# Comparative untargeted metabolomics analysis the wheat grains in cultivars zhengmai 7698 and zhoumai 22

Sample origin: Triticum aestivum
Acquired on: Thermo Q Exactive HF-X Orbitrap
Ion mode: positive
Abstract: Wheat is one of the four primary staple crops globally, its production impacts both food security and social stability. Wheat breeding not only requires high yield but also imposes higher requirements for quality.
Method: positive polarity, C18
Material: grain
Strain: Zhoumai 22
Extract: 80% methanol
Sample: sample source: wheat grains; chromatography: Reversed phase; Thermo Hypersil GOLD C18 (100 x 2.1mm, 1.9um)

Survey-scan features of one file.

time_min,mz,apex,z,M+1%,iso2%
1.87,353.0917,1.5e7,2,26,-
1.87,361.0779,5.7e6,2,27,-
1.87,684.2558,5.3e6,1,25,-
1.90,465.2080,2.5e7,1,22,4
1.91,147.0958,2.2e7,-,-,-
1.91,128.0820,6.8e6,-,-,-
1.91,125.0428,5.0e6,-,-,-
1.91,147.0896,4.6e6,-,-,-
1.92,130.0976,9.1e6,-,-,-
1.98,112.0509,3.8e6,-,-,-
1.99,123.0555,1.0e7,1,8,-
2.00,179.0487,8.3e6,-,-,-
2.00,233.0593,6.5e6,1,10,-
2.00,291.0645,4.2e6,1,12,-
2.01,262.1288,1.0e7,1,11,-
2.01,330.0732,9.7e6,1,11,-
2.02,280.1393,7.1e6,1,13,-
2.02,259.0792,4.8e6,-,-,-
2.05,200.1284,7.3e6,1,12,-
2.05,143.1180,7.3e6,-,-,-
2.06,116.9862,7.2e6,-,-,-
2.09,251.0699,1.0e7,1,9,-
2.12,143.0340,5.7e6,-,-,-
2.14,133.0319,1.7e7,1,7,5
2.14,137.0459,6.6e6,-,-,-
2.19,146.1176,1.3e7,1,8,-
2.21,256.1294,5.1e6,1,13,-
2.22,276.9870,7.0e6,1,9,17
2.22,212.0080,6.4e6,2,15,-
2.22,294.9596,4.9e6,-,-,-
2.23,139.0026,1.7e7,1,8,-
2.23,291.9514,1.6e7,-,-,-
2.23,210.0611,1.6e7,1,11,-
2.23,129.0184,1.5e7,1,6,-
2.23,437.9728,1.2e7,1,34,7
2.23,393.9831,9.3e6,1,14,-
2.23,188.0920,7.6e6,1,8,-
2.23,111.0080,6.5e6,-,-,-
2.23,147.0289,6.5e6,-,-,-
2.23,277.9722,6.3e6,-,-,-
2.23,210.0376,5.4e6,-,-,-
2.23,228.0845,5.4e6,1,15,-
2.24,292.9597,7.5e6,-,-,-
2.25,233.9824,3.8e6,-,-,-
2.28,290.1349,5.1e6,1,14,-
2.30,182.1154,1.4e7,1,8,-
2.30,160.1254,4.1e6,-,-,-
2.37,170.0813,2.4e7,1,9,-
2.37,152.0319,3.8e6,-,-,-
2.38,152.0708,7.8e6,1,7,-
2.38,153.0408,3.9e6,-,-,-
2.39,154.0474,6.8e6,-,-,-
2.40,149.9611,2.2e7,-,-,-
2.41,132.9584,1.7e7,-,-,-
2.41,160.1084,4.6e6,-,-,-
2.45,267.0590,9.6e6,1,10,-
2.45,245.0771,4.0e6,-,-,-
2.46,149.9612,2.3e7,-,-,-
2.46,113.0349,2.3e7,1,5,-
2.50,136.0619,1.4e7,-,-,-
2.57,173.1399,2.1e7,-,-,-
2.57,136.0619,1.7e7,-,-,-
2.57,307.0835,1.3e7,2,25,-
2.63,189.9926,2.8e7,1,6,-
2.63,181.9874,2.4e7,1,3,-
2.63,132.9584,2.1e7,1,2,12
2.63,150.9690,1.7e7,-,-,-
2.63,167.9718,1.6e7,-,-,-
2.63,196.0032,1.5e7,-,-,-
2.63,192.0082,1.1e7,-,-,-
2.63,118.9429,8.7e6,-,-,-
2.63,177.9564,8.3e6,-,-,-
2.63,136.9533,7.7e6,-,-,-
2.63,175.9769,7.4e6,-,-,-
2.63,158.9741,6.7e6,-,-,-
2.63,130.9792,6.4e6,-,-,-
2.63,227.9386,6.4e6,-,-,-
2.63,176.9847,6.3e6,-,-,-
2.63,118.9793,6.2e6,-,-,-
2.63,161.9815,6.2e6,-,-,-
2.63,104.9638,6.1e6,-,-,-
2.63,135.9455,5.9e6,-,-,-
2.63,208.0032,4.6e6,-,-,-
2.63,153.9924,4.5e6,-,-,-
2.63,241.9542,4.4e6,-,-,-
2.63,308.8999,4.2e6,-,-,-
2.64,191.9722,9.2e6,-,-,-
2.64,152.9694,5.9e6,-,-,-
2.64,205.9879,3.9e6,-,-,-
2.65,115.0393,4.9e6,-,-,-
2.77,142.0500,6.6e6,1,6,-
2.77,188.0556,5.9e6,1,8,-
2.77,115.0393,5.7e6,1,6,-
2.78,210.0376,5.6e6,1,7,-
2.78,170.0451,5.4e6,1,8,-
2.83,115.0393,5.8e6,-,-,-
2.84,165.0548,1.4e7,-,-,-
2.88,136.0619,2.5e7,-,-,-
2.88,136.0757,2.4e7,1,9,-
2.89,123.0443,2.2e7,1,9,-
2.89,149.9611,2.0e7,-,-,-
2.89,140.0682,1.9e7,-,-,-
2.89,165.0548,1.6e7,1,10,-
2.89,119.0494,6.4e6,1,10,-
2.89,147.0441,5.9e6,1,9,-
2.93,140.0682,1.8e7,-,-,-
2.95,149.9611,1.9e7,-,-,-
2.98,149.9611,2.0e7,-,-,-
3.01,136.0618,2.5e7,-,-,-
3.02,132.9584,1.6e7,1,3,-
3.07,136.0618,2.6e7,-,-,-
3.13,149.9611,2.1e7,-,-,-
3.13,140.0682,1.9e7,-,-,-
3.13,132.9584,1.6e7,-,-,-
3.14,136.0618,2.8e7,-,-,-
3.23,205.1338,1.6e7,-,-,-
3.24,140.0682,1.7e7,-,-,-
3.25,149.9611,2.5e7,-,-,-
3.25,132.9584,1.5e7,1,2,-
3.37,149.9611,2.0e7,-,-,-
3.45,149.9611,2.2e7,-,-,-
3.49,132.1057,3.9e6,-,-,-
3.50,290.0862,5.1e6,-,-,-
3.58,149.9611,2.1e7,-,-,-
3.63,140.0682,1.6e7,-,-,-
3.69,171.0266,5.2e6,-,-,-
3.75,149.9611,2.2e7,-,-,-
3.79,273.0947,6.0e6,-,-,-
3.82,152.0568,9.8e6,-,-,-
3.82,319.1164,5.9e6,-,-,-
3.93,276.1445,5.4e6,1,15,-
3.96,149.9611,2.2e7,-,-,-
3.96,294.1549,4.7e6,-,-,-
3.96,423.1475,4.2e6,-,-,-
3.99,149.9611,2.2e7,-,-,-
4.00,152.0568,1.8e7,-,-,-
4.01,132.9584,1.5e7,-,-,-
4.02,252.1094,1.2e7,1,11,-
4.07,152.0568,2.4e7,1,6,-
4.07,140.0682,1.7e7,-,-,-
4.10,284.0992,1.0e7,-,-,-
4.10,306.0811,4.4e6,1,13,-
4.12,137.0459,4.4e6,-,-,-
4.13,123.0443,1.1e7,-,-,-
4.29,144.9976,5.0e6,-,-,-
4.30,140.0682,1.7e7,-,-,-
4.35,149.9611,2.1e7,-,-,-
4.38,140.0682,1.9e7,-,-,-
4.38,156.0422,4.6e6,-,-,-
4.45,149.9611,2.1e7,-,-,-
4.51,159.0133,6.9e6,-,-,-
4.54,160.0758,9.1e6,1,11,-
4.55,123.0443,1.0e7,-,-,-
4.56,116.9862,1.2e7,-,-,-
4.57,132.9584,1.8e7,-,-,-
4.61,268.1043,8.6e6,1,10,-
4.61,306.0601,4.3e6,-,-,-
4.62,290.0861,1.9e7,1,9,-
4.62,160.1334,4.2e6,1,9,-
4.66,203.1506,2.6e7,1,9,-
4.67,144.0656,7.8e6,1,7,-
4.67,243.0502,5.4e6,-,-,-
4.68,619.1849,1.6e7,1,25,7
4.68,614.2295,3.9e6,1,26,-
4.69,168.0632,9.7e6,1,7,-
4.69,166.9851,7.6e6,-,-,-
4.69,128.0708,4.1e6,-,-,-
4.70,196.0031,1.9e7,1,4,-
4.70,173.0290,8.4e6,-,-,-
4.70,196.1311,6.4e6,-,-,-
4.70,299.1104,5.4e6,1,12,-
4.71,399.1264,8.4e6,1,17,-
4.71,434.1656,7.4e6,1,21,-
4.71,191.1181,6.2e6,1,14,-
4.72,194.1179,1.7e7,1,12,-
4.72,190.0501,9.6e6,1,9,-
4.73,325.0892,1.1e7,1,19,-
4.73,811.2478,7.8e6,1,37,11
4.73,273.0946,7.3e6,1,11,-
4.73,228.0844,6.2e6,-,-,-
4.73,123.0806,6.1e6,1,10,-
4.73,206.1026,5.1e6,-,-,-
4.75,289.0895,1.3e7,1,11,-
4.75,140.0468,1.2e7,1,9,-
4.75,356.0189,5.4e6,1,18,-
4.76,680.1243,2.5e7,-,-,-
4.76,665.1686,2.5e7,1,30,12
4.76,681.1310,2.5e7,1,28,24
4.76,646.1867,1.8e7,2,59,-
4.76,231.0654,1.1e7,1,12,-
4.76,153.0408,9.8e6,-,-,-
4.76,275.1102,9.5e6,1,10,-
4.76,249.0759,9.3e6,1,16,-
4.76,189.0548,8.2e6,1,13,-
4.76,165.0548,7.1e6,-,-,-
4.76,141.0546,7.1e6,-,-,-
4.76,654.1724,6.3e6,2,48,-
4.76,192.0419,5.7e6,-,-,-
4.76,147.0441,5.4e6,-,-,-
4.76,711.1677,5.2e6,1,31,-
4.76,179.0704,5.1e6,-,-,-
4.76,109.0287,4.9e6,-,-,-
4.76,655.1734,4.2e6,2,47,-
4.76,959.2898,4.0e6,2,85,-
4.76,325.1128,3.9e6,-,-,-
4.77,177.0548,1.2e7,1,11,-
4.77,420.1501,5.5e6,1,20,-
4.78,254.1613,6.8e6,-,-,-
4.79,429.1369,1.3e7,1,18,-
4.79,482.1869,6.3e6,1,24,-
4.79,108.0811,4.0e6,-,-,-
4.79,661.1918,4.0e6,2,51,-
4.80,171.0653,2.5e7,1,9,-
4.80,287.1102,2.3e7,1,13,-
4.80,674.2502,2.1e7,1,31,7
4.80,139.0390,9.6e6,-,-,-
4.80,297.0970,4.7e6,1,16,-
4.81,342.1912,1.5e7,1,20,-
4.81,178.1228,7.6e6,1,12,-
4.81,383.1449,4.0e6,1,19,-
4.81,695.1819,3.9e6,1,44,-
4.82,348.0890,1.0e7,2,31,-
4.82,517.1532,8.5e6,1,25,-
4.82,282.1198,8.1e6,-,-,-
4.82,449.1631,5.9e6,-,-,-
4.82,125.0391,4.0e6,-,-,-
4.85,180.1385,7.4e6,1,12,-
4.86,463.1787,1.6e7,1,21,-
4.86,124.0395,6.1e6,-,-,-
4.87,198.0764,6.0e6,-,-,-
4.87,396.0904,5.0e6,-,-,-
4.88,215.1393,9.6e6,1,10,-
4.89,195.1106,4.4e6,-,-,-
4.90,327.0501,5.8e6,-,-,-
4.90,365.0882,4.7e6,-,-,-
4.90,115.0393,4.3e6,-,-,-
4.90,451.1790,4.3e6,1,23,-
4.90,347.0951,4.2e6,-,-,-
4.91,435.2968,1.6e7,1,27,-
4.91,448.1452,3.8e6,-,-,-
4.92,164.9846,2.9e7,-,-,-
4.92,122.0966,1.3e7,1,10,-
4.92,134.9966,1.1e7,-,-,-
4.92,136.9896,8.2e6,-,-,-
4.92,177.1024,7.4e6,1,10,-
4.92,160.0758,6.2e6,-,-,-
4.95,118.9792,1.7e7,-,-,-
4.96,351.1084,1.9e7,1,14,-
4.96,245.0998,6.8e6,-,-,-
4.96,508.2007,4.1e6,-,-,-
4.96,182.1180,3.9e6,-,-,-
4.97,322.2126,2.9e7,1,16,-
4.97,247.1290,8.4e6,1,9,-
4.97,701.3757,4.3e6,1,43,-
4.97,391.1212,4.1e6,-,-,-
4.98,315.1051,2.2e7,1,14,-
4.98,333.1159,8.6e6,-,-,-
4.98,383.1314,3.9e6,-,-,-
4.99,199.1556,2.5e7,1,9,-
4.99,515.1377,7.6e6,1,23,-
4.99,107.0495,6.2e6,-,-,-
5.00,103.0546,2.0e7,1,13,-
5.00,188.0683,1.8e7,1,10,-
5.00,131.0493,1.3e7,1,11,-
5.00,149.0598,1.2e7,1,11,-
5.00,180.0631,7.8e6,-,-,-
5.00,119.0732,5.4e6,-,-,-
5.00,118.0654,5.3e6,-,-,-
5.00,413.1419,5.3e6,-,-,-
5.00,317.0843,4.3e6,-,-,-
5.00,210.0503,3.9e6,-,-,-
5.01,310.1286,1.3e7,1,13,-
5.01,135.0805,1.2e7,1,11,-
5.01,109.0651,8.2e6,-,-,-
5.01,279.1341,5.0e6,1,18,-
5.02,359.1461,2.0e7,1,20,-
5.02,328.2232,1.1e7,1,15,-
5.02,328.1391,1.0e7,1,17,-
5.02,367.1124,6.7e6,-,-,-
5.02,150.1278,4.4e6,-,-,-
5.02,545.1480,4.3e6,1,28,-
5.02,284.1494,3.9e6,-,-,-
5.02,201.1712,3.8e6,-,-,-
5.03,527.1584,8.5e6,-,-,-
5.04,384.1150,1.0e7,1,13,-
5.04,221.0923,8.5e6,1,10,-
5.04,382.1710,6.4e6,1,15,-
5.04,448.1942,4.0e6,-,-,-
5.06,631.1848,2.3e7,1,28,8
5.06,330.1161,2.0e7,1,14,-
5.06,202.1076,1.7e7,1,10,-
5.06,496.1416,1.5e7,1,23,-
5.06,308.1341,1.4e7,1,10,-
5.06,217.1049,9.8e6,-,-,-
5.06,184.0971,9.3e6,1,9,-
5.06,132.0445,6.0e6,-,-,-
5.06,128.0708,5.4e6,-,-,-
5.06,264.0821,5.1e6,-,-,-
5.06,258.0654,4.0e6,-,-,-
5.07,290.0913,1.4e7,1,11,-
5.07,555.3178,7.6e6,1,33,-
5.07,251.1392,7.2e6,1,17,-
5.07,690.1860,5.3e6,1,34,-
5.07,427.1211,5.1e6,1,21,-
5.08,365.1056,1.5e7,-,-,-
5.08,185.0422,8.0e6,-,-,-
5.08,273.1214,4.9e6,-,-,-
5.09,252.0729,1.2e7,1,11,-
5.09,151.0053,8.1e6,-,-,-
5.09,368.1203,7.2e6,-,-,-
5.10,303.1053,2.1e7,1,13,-
5.10,405.1370,1.7e7,1,18,-
5.11,383.0951,2.2e7,1,17,-
5.11,130.0976,1.7e7,1,6,-
5.11,513.1586,1.1e7,1,20,-
5.11,391.1045,6.6e6,2,36,-
5.11,303.1318,6.0e6,-,-,-
5.11,136.1121,5.4e6,-,-,-
5.11,427.0908,4.8e6,-,-,-
5.11,235.0579,4.5e6,-,-,-
5.11,355.1139,4.4e6,-,-,-
5.11,226.1051,4.1e6,-,-,-
5.12,230.0427,2.7e7,1,12,-
5.12,405.2110,1.8e7,1,20,-
5.12,281.1497,1.1e7,1,16,-
5.12,675.2113,5.5e6,1,30,-
5.12,195.0657,4.2e6,-,-,-
5.12,154.0500,4.2e6,-,-,-
5.12,213.0762,4.0e6,-,-,-
5.13,365.0878,1.4e7,1,12,-
5.13,147.0441,7.8e6,-,-,-
5.13,383.2290,6.1e6,-,-,-
5.13,270.1651,5.4e6,2,33,-
5.13,393.2861,5.2e6,-,-,-
5.13,408.2243,5.1e6,1,21,-
5.14,569.3336,1.6e7,1,32,6
5.14,561.3050,6.3e6,1,36,-
5.14,645.2004,5.3e6,1,30,-
5.14,219.1341,4.9e6,-,-,-
5.14,403.1216,4.7e6,-,-,-
5.14,256.0793,3.8e6,-,-,-
5.15,185.0811,2.9e7,1,10,-
5.15,667.2854,1.3e7,2,49,-
5.15,667.0345,9.2e6,2,124,-
5.15,526.2133,6.4e6,1,26,-
5.15,375.1159,6.2e6,-,-,-
5.15,889.0442,5.8e6,3,125,-
5.15,153.0548,5.0e6,-,-,-
5.15,353.1342,4.1e6,-,-,-
5.16,512.1377,1.2e7,1,19,-
5.16,265.0685,8.7e6,-,-,-
5.16,136.0394,5.8e6,-,-,-
5.16,335.1238,5.7e6,1,17,-
5.16,322.1498,5.5e6,-,-,-
5.16,272.5525,5.4e6,-,-,-
5.16,182.0451,5.3e6,-,-,-
5.16,523.1774,4.7e6,-,-,-
5.16,243.0864,4.6e6,-,-,-
5.16,438.2348,4.5e6,-,-,-
5.17,231.1276,2.0e7,1,9,-
5.17,261.1311,1.3e7,1,10,-
5.17,476.1337,1.0e7,1,21,-
5.17,638.7745,5.8e6,-,-,-
5.17,182.0815,5.7e6,-,-,-
5.17,265.1548,5.7e6,-,-,-
5.17,499.1424,4.6e6,1,30,-
5.18,528.1673,1.4e7,1,22,-
5.18,541.1529,1.0e7,-,-,-
5.18,339.1072,9.0e6,1,16,-
5.18,203.1393,4.3e6,-,-,-
5.19,136.0618,1.6e7,-,-,-
5.19,189.1235,7.2e6,-,-,-
5.19,324.1056,6.0e6,-,-,-
5.19,261.1443,5.2e6,-,-,-
5.19,233.1498,4.8e6,-,-,-
5.19,116.0709,4.7e6,-,-,-
5.19,425.1056,4.5e6,-,-,-
5.19,367.1501,3.9e6,-,-,-
5.19,243.1341,3.9e6,-,-,-
5.20,158.0966,2.3e7,1,15,-
5.20,157.0836,1.1e7,-,-,-
5.20,503.2501,9.0e6,1,29,-
5.20,465.2573,7.3e6,1,23,-
5.20,545.2608,6.6e6,1,28,-
5.20,411.0897,6.1e6,-,-,-
5.20,481.2522,5.8e6,1,27,-
5.20,121.0286,4.3e6,-,-,-
5.20,452.2238,4.1e6,-,-,-
5.20,113.0600,4.0e6,-,-,-
5.20,638.5239,3.9e6,2,113,-
5.21,474.1180,1.3e7,-,-,-
5.21,277.1661,8.4e6,-,-,-
5.21,336.1076,7.0e6,-,-,-
5.21,257.0899,6.1e6,-,-,-
5.21,573.2531,4.2e6,-,-,-
5.22,151.0391,2.2e7,-,-,-
5.22,710.2405,2.0e7,1,32,-
5.22,337.0893,1.3e7,-,-,-
5.22,459.2702,1.1e7,1,24,-
5.22,394.1643,6.1e6,-,-,-
